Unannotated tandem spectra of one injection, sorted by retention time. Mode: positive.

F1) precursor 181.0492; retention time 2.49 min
ions = {
    65.0392: 12,
    67.0548: 6,
    82.0417: 4,
    85.0288: 9,
    93.0338: 5,
    97.0651: 5,
    110.0364: 7,
    111.0443: 4,
    125.0596: 6,
    138.0310: 4,
    142.0259: 4,
    153.0544: 18,
    171.0650: 18,
    181.0492: 100
}

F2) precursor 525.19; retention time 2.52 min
ions = {
    63.9076: 11,
    169.0486: 13,
    184.0727: 10,
    185.0420: 6,
    201.0524: 7,
    216.0756: 100,
    217.0828: 23,
    331.0997: 29,
    379.1362: 16,
    494.1755: 11,
    495.1816: 7,
    525.1946: 43
}

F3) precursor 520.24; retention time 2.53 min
ions = {
    57.0342: 9,
    71.0497: 87,
    85.0289: 100,
    96.0813: 11,
    107.0492: 7,
    114.0916: 27,
    129.0546: 27,
    147.0651: 7,
    163.0751: 25,
    167.0702: 37,
    187.0754: 12,
    195.1016: 29,
    207.1011: 8,
    221.1175: 8
}

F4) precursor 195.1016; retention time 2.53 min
ions = {
    79.0546: 4,
    95.0496: 5,
    105.0702: 9,
    107.0494: 100,
    115.0544: 5,
    135.0804: 33,
    163.0752: 48,
    167.0701: 8,
    180.0775: 4,
    195.1013: 6
}

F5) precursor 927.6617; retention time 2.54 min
ions = {
    927.6604: 100
}

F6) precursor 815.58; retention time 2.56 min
ions = {
    217.8723: 1,
    275.9606: 1,
    487.0096: 1,
    569.3409: 1,
    815.5797: 100
}

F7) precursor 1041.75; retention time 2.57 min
ions = {
    1040.7452: 88,
    1041.7476: 100
}

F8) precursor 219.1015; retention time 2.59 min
ions = {
    129.0699: 13,
    131.0856: 30,
    141.0697: 16,
    157.0647: 17,
    158.0723: 8,
    159.0803: 28,
    169.0646: 13,
    174.0674: 50,
    175.0748: 11,
    186.0673: 12,
    189.0909: 100,
    190.0944: 7,
    201.0909: 41,
    219.1014: 42
}

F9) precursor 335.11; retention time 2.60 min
ions = {
    114.0915: 5,
    291.0883: 5,
    319.0835: 100,
    320.0867: 42,
    335.1101: 40
}

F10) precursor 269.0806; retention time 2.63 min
ions = {
    91.0545: 53,
    115.0542: 13,
    139.0388: 19,
    195.0804: 13,
    209.0596: 8,
    213.0905: 7,
    223.0750: 36,
    226.0616: 6,
    227.0700: 8,
    233.0591: 7,
    241.0855: 87,
    242.0883: 6,
    251.0698: 47,
    269.0804: 100
}

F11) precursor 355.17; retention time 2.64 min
ions = {
    190.0861: 100,
    191.0894: 21,
    355.1730: 10
}

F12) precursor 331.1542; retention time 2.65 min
ions = {
    119.0493: 20,
    137.0596: 100,
    149.0595: 18,
    151.0753: 100,
    157.0647: 20,
    163.0752: 29,
    189.0908: 30,
    195.0805: 24,
    223.0750: 18,
    227.1064: 60,
    253.0858: 28,
    253.1221: 32,
    255.1013: 35,
    285.1117: 21
}

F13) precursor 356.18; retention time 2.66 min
ions = {
    190.0863: 87,
    191.0896: 100,
    192.0918: 14,
    356.1761: 11
}

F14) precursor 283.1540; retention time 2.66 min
ions = {
    55.0549: 30,
    67.0550: 28,
    79.0548: 21,
    81.0704: 25,
    83.0496: 18,
    97.1015: 80,
    107.0858: 77,
    111.0444: 33,
    113.0598: 35,
    121.0284: 78,
    125.0962: 100,
    139.0390: 39,
    201.1268: 21,
    219.1382: 23
}

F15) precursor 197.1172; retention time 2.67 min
ions = {
    57.0706: 100,
    85.0652: 65,
    113.0599: 7,
    123.1167: 6,
    179.0703: 7,
    197.1169: 19
}

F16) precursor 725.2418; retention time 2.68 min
ions = {
    114.0913: 8,
    159.0414: 5,
    181.0498: 4,
    220.0332: 8,
    364.1270: 5,
    365.0836: 23,
    365.1314: 5,
    367.1169: 6,
    381.1308: 6,
    382.1362: 6,
    383.1459: 51,
    485.4757: 4,
    489.1351: 16,
    725.2422: 100
}

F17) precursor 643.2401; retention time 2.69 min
ions = {
    63.9521: 11,
    137.0596: 7,
    151.0391: 100,
    169.0495: 6,
    181.0494: 14
}

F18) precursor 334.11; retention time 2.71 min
ions = {
    319.0844: 100,
    320.0874: 8,
    334.1063: 69
}

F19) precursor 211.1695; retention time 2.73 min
ions = {
    71.0496: 56,
    79.0546: 19,
    81.0340: 14,
    81.0704: 33,
    83.0859: 16,
    95.0857: 19,
    105.0702: 31,
    107.0858: 100,
    119.0857: 9,
    133.1008: 19,
    135.1167: 25,
    137.0594: 17,
    167.0702: 27,
    175.1478: 27
}

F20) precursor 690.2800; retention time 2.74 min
ions = {
    64.9281: 11,
    114.0914: 15,
    151.0389: 100,
    151.0750: 8,
    169.0497: 14,
    181.0490: 8,
    348.0871: 6
}

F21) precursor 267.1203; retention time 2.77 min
ions = {
    54.3834: 2,
    61.1490: 2,
    64.2809: 11,
    64.2847: 13,
    77.1978: 2,
    95.0856: 3,
    98.8502: 2,
    128.2587: 2,
    132.7573: 2,
    267.1197: 100
}

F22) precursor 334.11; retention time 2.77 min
ions = {
    319.0833: 100,
    320.0863: 7,
    334.1060: 67
}

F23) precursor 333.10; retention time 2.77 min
ions = {
    137.0594: 10,
    167.0695: 12,
    274.0849: 9,
    299.0905: 8,
    302.0804: 8,
    317.0665: 9,
    318.0715: 6,
    319.0833: 100
}

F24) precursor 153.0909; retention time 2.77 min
ions = {
    57.0341: 5,
    67.0548: 55,
    73.0288: 11,
    79.0546: 32,
    81.0703: 34,
    83.0495: 11,
    93.0338: 6,
    107.0856: 100,
    109.1013: 13,
    111.0441: 48,
    111.9684: 6,
    125.0960: 7,
    135.0802: 12,
    153.0907: 33
}

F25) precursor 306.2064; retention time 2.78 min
ions = {
    55.0184: 7,
    74.0968: 7,
    129.0698: 13,
    131.0855: 15,
    155.0852: 7,
    171.1167: 8,
    173.0958: 55,
    187.1117: 26,
    191.1065: 100,
    215.1062: 20,
    230.1537: 97,
    233.1171: 7,
    248.1641: 21,
    264.1951: 22
}

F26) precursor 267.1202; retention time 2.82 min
ions = {
    63.9798: 5,
    79.0547: 6,
    81.0702: 11,
    116.0419: 5,
    123.1177: 5,
    133.1003: 5,
    147.1157: 6,
    153.0172: 6,
    166.1855: 6,
    209.1214: 5,
    263.1063: 11,
    267.1202: 100
}

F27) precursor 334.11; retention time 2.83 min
ions = {
    63.9251: 19,
    319.0833: 100,
    320.0866: 6,
    334.1061: 70
}

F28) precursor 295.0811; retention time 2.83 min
ions = {
    151.0388: 19,
    179.0704: 8,
    207.0645: 22,
    217.0488: 12,
    221.0808: 10,
    231.0649: 6,
    233.0805: 27,
    235.0598: 100,
    236.0638: 5,
    249.0751: 26,
    277.0698: 8,
    295.0806: 4
}

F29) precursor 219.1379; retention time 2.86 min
ions = {
    107.0857: 4,
    131.0490: 33,
    131.0854: 41,
    145.1012: 8,
    155.0854: 7,
    159.0802: 38,
    159.1165: 5,
    173.0958: 100,
    173.1317: 8,
    174.0996: 7,
    175.1117: 5,
    189.0912: 6,
    201.1269: 12,
    219.1373: 9
}

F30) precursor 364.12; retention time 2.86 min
ions = {
    114.0914: 6,
    314.0289: 11,
    320.0912: 22,
    331.0840: 16,
    334.0710: 18,
    348.0862: 39,
    349.0938: 63,
    350.0972: 5,
    364.1175: 100
}

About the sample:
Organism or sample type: Euphorbiaceae
Mass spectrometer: Q-Exactive Plus
Study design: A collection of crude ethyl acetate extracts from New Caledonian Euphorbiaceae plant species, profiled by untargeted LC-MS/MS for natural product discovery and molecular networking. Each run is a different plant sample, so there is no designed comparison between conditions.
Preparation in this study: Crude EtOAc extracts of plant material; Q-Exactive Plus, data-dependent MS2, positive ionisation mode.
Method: Q-Exactive Plus, ddMS2, positive mode
Material: plant crude extract
Setting: New Caledonia
Extract: ethyl acetate
Title: New Caledonian Euphorbiaceae part1
